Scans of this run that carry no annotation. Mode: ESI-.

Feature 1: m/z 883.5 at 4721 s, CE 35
(329.3, 100)
(465.3, 45)
(627.5, 34)
(553.3, 17)
(571.6, 14)
(721.5, 11)
(391.4, 8)
(255.2, 7)

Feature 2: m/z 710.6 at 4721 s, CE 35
(664.5, 100)
(311.1, 70)
(327.3, 24)
(406.2, 22)
(650.4, 20)
(579.8, 19)
(549.2, 18)
(630.5, 18)
(570.3, 17)
(604.5, 16)
(291.2, 13)
(552.4, 13)
(397.1, 13)
(672.2, 13)
(454.2, 12)
(520.3, 9)
(396.4, 8)
(351.4, 8)
(275.2, 8)
(380.1, 8)
(660.6, 7)
(674.1, 6)

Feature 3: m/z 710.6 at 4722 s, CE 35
(313.4, 100)
(281.4, 51)
(556.3, 37)
(295.4, 27)
(666.2, 26)
(694.4, 26)
(454.8, 24)
(287.3, 21)
(473.0, 20)
(635.5, 16)
(676.5, 16)
(668.2, 15)
(608.2, 15)
(562.8, 14)
(674.0, 12)
(306.1, 11)
(695.6, 11)
(382.3, 11)
(415.6, 10)
(274.0, 10)
(638.9, 10)
(649.2, 9)

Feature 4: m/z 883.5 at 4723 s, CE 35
(329.4, 100)
(465.3, 43)
(627.3, 39)
(553.4, 17)
(721.5, 17)
(571.5, 15)
(391.2, 10)
(255.3, 6)
(328.8, 6)

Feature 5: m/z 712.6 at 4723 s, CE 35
(313.3, 100)
(432.6, 42)
(665.8, 37)
(278.9, 29)
(693.4, 19)
(653.3, 18)
(666.6, 18)
(295.4, 17)
(623.3, 11)
(676.0, 11)
(416.4, 11)
(431.5, 10)
(614.2, 10)
(694.6, 10)
(628.3, 8)
(363.4, 8)
(649.3, 8)
(451.5, 7)
(620.3, 7)
(571.9, 7)
(397.4, 7)
(652.3, 6)

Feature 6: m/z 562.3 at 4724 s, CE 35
(502.3, 100)

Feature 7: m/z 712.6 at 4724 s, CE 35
(695.6, 100)
(487.5, 34)
(281.3, 32)
(293.2, 29)
(639.5, 29)
(621.5, 27)
(401.3, 27)
(637.5, 20)
(432.8, 19)
(528.4, 19)
(579.7, 16)
(677.0, 16)
(316.7, 15)
(467.6, 15)
(314.6, 14)
(665.6, 14)
(313.3, 14)
(563.5, 14)
(279.4, 13)
(449.4, 12)
(379.2, 12)
(329.3, 11)

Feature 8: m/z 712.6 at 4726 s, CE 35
(695.2, 100)
(667.7, 92)
(639.6, 88)
(313.3, 84)
(677.2, 70)
(281.5, 59)
(357.2, 57)
(653.6, 57)
(696.0, 54)
(691.4, 50)
(588.7, 45)
(648.0, 41)
(611.6, 28)
(365.5, 27)
(279.5, 27)
(601.5, 24)
(450.5, 24)
(650.6, 22)
(314.4, 21)
(621.6, 20)
(415.4, 18)
(297.5, 17)

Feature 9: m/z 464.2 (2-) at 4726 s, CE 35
(736.3, 100)
(255.3, 98)
(375.2, 94)
(753.5, 88)
(241.1, 55)
(575.3, 48)
(553.4, 45)
(391.2, 44)
(428.1, 34)
(737.4, 32)
(673.3, 32)
(687.5, 29)
(336.3, 25)
(754.6, 22)
(293.2, 15)
(345.4, 15)
(554.2, 14)
(392.3, 14)
(688.6, 14)
(297.3, 14)
(576.6, 13)
(357.3, 11)

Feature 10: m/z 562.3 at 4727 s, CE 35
(502.3, 100)

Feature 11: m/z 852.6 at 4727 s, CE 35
(792.6, 100)
(721.6, 7)

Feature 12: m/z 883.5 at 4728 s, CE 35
(329.3, 100)
(465.2, 32)
(627.4, 29)
(330.2, 18)
(571.5, 16)
(553.4, 15)
(721.5, 14)
(255.3, 8)
(466.3, 7)
(722.5, 7)
(391.3, 7)
(554.4, 5)
(628.4, 4)

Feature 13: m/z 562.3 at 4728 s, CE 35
(502.3, 100)

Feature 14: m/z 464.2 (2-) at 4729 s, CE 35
(375.3, 100)
(736.4, 94)
(241.1, 72)
(255.3, 68)
(753.4, 65)
(687.6, 44)
(553.3, 43)
(673.3, 42)
(391.3, 41)
(428.2, 33)
(737.3, 31)
(575.3, 29)
(777.5, 29)
(357.3, 17)
(754.5, 17)
(297.1, 16)
(392.3, 16)
(688.6, 15)
(376.4, 15)
(511.4, 13)
(223.1, 13)
(425.8, 12)

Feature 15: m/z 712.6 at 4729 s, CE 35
(695.3, 100)
(639.5, 81)
(313.2, 73)
(383.9, 44)
(314.2, 44)
(678.5, 39)
(694.5, 34)
(668.7, 34)
(295.4, 33)
(297.2, 30)
(397.0, 29)
(681.3, 29)
(583.5, 28)
(665.2, 23)
(696.7, 21)
(650.8, 21)
(675.4, 20)
(431.5, 20)
(647.5, 17)
(389.3, 17)
(465.1, 16)
(555.6, 12)

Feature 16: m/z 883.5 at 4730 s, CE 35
(329.3, 100)
(465.3, 35)
(627.4, 26)
(571.4, 19)
(553.3, 15)
(721.6, 12)
(330.3, 11)
(391.3, 10)
(466.4, 9)
(628.5, 6)
(255.4, 5)

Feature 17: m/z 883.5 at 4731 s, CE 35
(329.3, 100)
(330.3, 72)
(628.4, 34)
(466.3, 30)
(465.3, 30)
(627.3, 21)
(572.5, 16)
(722.5, 14)
(571.6, 13)
(391.2, 9)
(331.3, 7)
(554.5, 7)
(629.4, 7)
(553.3, 7)
(392.3, 6)
(255.3, 4)
(311.3, 4)

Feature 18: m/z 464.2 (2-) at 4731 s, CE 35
(736.4, 100)
(375.3, 87)
(255.3, 84)
(753.4, 67)
(241.0, 50)
(553.4, 48)
(687.6, 34)
(391.3, 33)
(295.3, 30)
(673.5, 28)
(575.5, 19)
(223.0, 17)
(754.5, 16)
(376.3, 16)
(428.3, 16)
(737.7, 15)
(345.4, 13)
(336.3, 13)
(688.6, 12)
(451.3, 11)
(383.5, 10)
(681.6, 10)

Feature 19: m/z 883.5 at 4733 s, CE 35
(329.3, 100)
(465.3, 32)
(627.4, 27)
(330.4, 17)
(553.3, 15)
(721.5, 13)
(571.3, 13)
(255.3, 8)
(391.4, 7)
(628.5, 7)
(554.4, 6)
(722.3, 5)
(572.5, 5)
(466.4, 4)

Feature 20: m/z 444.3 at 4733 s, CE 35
(408.3, 100)
(406.2, 87)
(407.7, 22)
(409.2, 17)
(400.9, 10)
(398.3, 8)
(255.3, 7)
(336.4, 6)
(172.1, 6)
(429.4, 5)
(235.5, 4)

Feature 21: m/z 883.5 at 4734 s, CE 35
(329.3, 100)
(330.3, 73)
(628.4, 35)
(466.3, 29)
(465.3, 28)
(572.3, 22)
(627.4, 19)
(554.3, 15)
(722.5, 14)
(571.4, 10)
(553.3, 10)
(331.3, 9)
(391.3, 9)
(629.4, 8)
(392.4, 8)
(467.4, 6)
(255.4, 6)
(723.6, 5)

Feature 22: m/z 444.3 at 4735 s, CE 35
(408.2, 100)
(406.2, 95)
(407.2, 24)
(409.3, 21)
(401.3, 15)
(255.2, 10)
(389.4, 8)
(340.3, 8)
(247.1, 6)
(427.3, 6)
(391.5, 5)
(426.3, 5)
(416.0, 5)

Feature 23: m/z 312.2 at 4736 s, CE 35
(293.3, 100)
(211.1, 29)
(197.1, 28)
(294.3, 27)
(199.1, 13)
(275.3, 10)
(181.0, 8)
(169.1, 5)
(212.1, 5)
(198.2, 5)
(227.2, 4)

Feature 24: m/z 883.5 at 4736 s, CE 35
(329.3, 100)
(330.4, 82)
(628.4, 34)
(465.3, 31)
(466.3, 28)
(627.5, 24)
(572.4, 17)
(722.4, 17)
(331.4, 10)
(554.4, 10)
(571.4, 9)
(256.3, 7)
(553.5, 7)
(255.4, 6)
(629.6, 6)
(646.4, 6)
(391.2, 6)
(392.3, 5)
(467.4, 5)

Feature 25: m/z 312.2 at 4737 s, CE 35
(293.2, 100)
(294.3, 27)
(211.1, 27)
(197.1, 26)
(199.1, 12)
(275.2, 9)
(181.2, 6)
(169.1, 6)
(212.2, 5)
(198.2, 5)
(265.3, 5)
(227.2, 5)
(249.3, 4)

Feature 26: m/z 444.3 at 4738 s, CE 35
(408.3, 100)
(406.2, 88)
(407.5, 27)
(398.3, 15)
(426.3, 10)
(409.3, 8)
(363.2, 7)
(425.4, 7)
(401.0, 7)
(400.1, 6)
(217.4, 6)
(427.4, 6)
(362.1, 5)
(387.5, 5)
(376.1, 4)
(403.8, 4)

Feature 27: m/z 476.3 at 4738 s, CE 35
(279.3, 100)

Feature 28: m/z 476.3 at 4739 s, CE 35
(279.3, 100)

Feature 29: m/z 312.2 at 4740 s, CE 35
(293.3, 100)
(294.2, 29)
(197.1, 29)
(211.1, 28)
(199.1, 14)
(275.2, 12)
(181.1, 7)
(198.2, 6)
(169.1, 6)
(265.3, 5)
(212.1, 5)
(227.1, 5)
(129.0, 5)

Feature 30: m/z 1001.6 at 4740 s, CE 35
(983.3, 100)
(941.8, 79)
(782.4, 50)
(709.4, 46)
(569.4, 39)
(943.3, 33)
(922.0, 25)
(921.0, 24)
(715.8, 19)
(741.2, 10)
(945.6, 9)

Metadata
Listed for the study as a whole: food metagenome, blank sample
Acquired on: LTQ-FT (Thermo Fisher Scientific)
This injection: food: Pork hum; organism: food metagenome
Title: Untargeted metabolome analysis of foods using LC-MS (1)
